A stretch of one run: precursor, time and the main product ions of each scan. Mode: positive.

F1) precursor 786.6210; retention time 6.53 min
[125.000:5],[184.073:100],[185.076:53],[186.078:24],[784.061:11]

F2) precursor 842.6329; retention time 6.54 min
[184.074:11],[784.585:100],[842.636:15]

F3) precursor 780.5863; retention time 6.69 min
[184.074:100],[575.503:4],[597.484:19],[639.531:16],[721.474:32],[734.572:30],[735.567:19],[758.566:86],[759.570:61],[772.598:8]

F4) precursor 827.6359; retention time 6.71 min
[184.073:14],[768.589:7],[769.590:100],[827.648:23]

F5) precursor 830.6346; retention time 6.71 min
[184.073:12],[772.583:100],[830.632:21]

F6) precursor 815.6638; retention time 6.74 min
[184.073:100],[185.074:6],[186.076:7],[756.497:21],[757.620:86],[797.662:7],[811.601:5]

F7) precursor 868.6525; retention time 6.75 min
[184.073:10],[810.596:100],[868.650:18]

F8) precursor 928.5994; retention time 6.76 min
[184.074:11],[734.566:100],[928.598:26]

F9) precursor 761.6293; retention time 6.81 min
[86.098:4],[125.000:9],[184.073:100],[184.962:7],[185.076:38],[497.342:4],[759.143:20]

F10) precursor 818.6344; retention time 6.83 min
[184.074:21],[760.583:100]

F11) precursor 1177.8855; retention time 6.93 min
[184.073:19],[748.585:4],[758.567:6],[760.578:88],[761.583:16],[782.561:5],[784.577:9],[786.596:100],[787.597:20],[808.581:10],[809.578:5],[810.594:94],[811.600:14],[834.597:13],[835.601:6],[1177.877:8]

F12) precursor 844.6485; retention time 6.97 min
[184.074:12],[786.601:100],[844.649:17]

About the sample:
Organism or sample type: Homo sapiens
Time: 3 months
Treatment: aromatase inhibitor therapy
Material: serum
Clinical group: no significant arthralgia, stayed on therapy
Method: positive mode
Project: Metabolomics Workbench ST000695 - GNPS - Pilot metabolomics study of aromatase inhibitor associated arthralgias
